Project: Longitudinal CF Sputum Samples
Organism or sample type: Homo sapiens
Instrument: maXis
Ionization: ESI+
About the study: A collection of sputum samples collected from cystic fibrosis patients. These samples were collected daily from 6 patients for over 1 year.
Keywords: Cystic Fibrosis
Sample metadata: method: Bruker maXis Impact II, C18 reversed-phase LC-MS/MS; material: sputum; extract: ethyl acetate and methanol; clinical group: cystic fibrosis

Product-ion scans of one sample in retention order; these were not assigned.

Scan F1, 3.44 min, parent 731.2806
Peak	mass	RA [%]
1	175.1167	51
2	199.0693	31
3	286.1048	42
4	299.0963	30
5	304.1618	70
6	428.1429	56
7	433.2042	69
8	548.2307	100
9	661.3146	87
10	662.3207	31

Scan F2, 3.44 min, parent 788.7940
Peak	mass	RA [%]
1	173.0545	43
2	175.1167	28
3	199.0714	19
4	230.0767	21
5	304.1616	42
6	433.2039	45
7	548.2284	100
8	549.2339	20
9	661.3159	61
10	662.3219	27

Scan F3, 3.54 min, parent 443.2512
Peak	mass	RA [%]
1	70.0598	28
2	72.0752	4
3	127.0827	4
4	142.0839	10
5	169.0942	4
6	170.0788	3
7	183.1489	4
8	187.1068	38
9	229.1544	100
10	230.1575	13

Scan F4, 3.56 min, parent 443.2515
Peak	mass	RA [%]
1	70.0591	31
2	72.0759	5
3	127.0833	7
4	132.0974	3
5	142.0815	10
6	169.0954	3
7	187.1071	57
8	229.1547	100
9	230.1579	8
10	231.1588	2

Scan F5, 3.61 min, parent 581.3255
Peak	mass	RA [%]
1	70.0596	43
2	213.1379	24
3	214.1301	26
4	247.1648	29
5	261.1642	53
6	279.1345	100
7	280.1368	17
8	309.6901	32
9	310.1914	21
10	327.2145	63

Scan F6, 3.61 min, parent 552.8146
Peak	mass	RA [%]
1	70.0587	16
2	184.1253	89
3	195.1101	19
4	233.1508	23
5	270.1922	60
6	279.1334	100
7	280.1386	20
8	281.1802	27
9	367.2437	17
10	529.3105	26

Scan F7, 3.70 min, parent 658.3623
Peak	mass	RA [%]
1	70.0593	39
2	233.1299	31
3	279.1343	100
4	280.1388	24
5	282.1616	18
6	309.6879	22
7	324.2035	26
8	338.2025	74
9	338.7042	36
10	386.7266	74

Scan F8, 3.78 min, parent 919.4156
Peak	mass	RA [%]
1	86.0923	11
2	175.1181	15
3	304.1567	13
4	372.1969	8
5	433.2074	18
6	453.9495	8
7	565.9673	9
8	677.9681	15
9	789.9917	35
10	919.4224	100

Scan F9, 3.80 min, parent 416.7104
Peak	mass	RA [%]
1	70.0599	51
2	110.0677	100
3	120.0786	44
4	140.0796	23
5	198.1092	57
6	263.1400	22
7	277.1390	63
8	294.1655	32
9	395.2153	32
10	405.2249	23

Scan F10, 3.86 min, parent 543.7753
Peak	mass	RA [%]
1	70.0602	21
2	187.1055	31
3	198.0889	14
4	229.1547	100
5	301.1516	19
6	327.1362	11
7	396.1057	11
8	412.1886	11
9	442.1579	18
10	541.2245	11

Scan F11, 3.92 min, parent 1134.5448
Peak	mass	RA [%]
1	226.1203	50
2	279.1358	48
3	374.2055	20
4	468.2447	29
5	504.2463	100
6	505.2483	37
7	599.3146	20
8	613.3019	18
9	631.3105	25
10	667.3088	20

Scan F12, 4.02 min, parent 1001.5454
Peak	mass	RA [%]
1	195.1122	19
2	213.1212	21
3	310.1766	56
4	407.2295	91
5	408.2331	16
6	504.2829	100
7	505.2867	25
8	601.3366	27
9	602.3387	11
10	698.3904	31
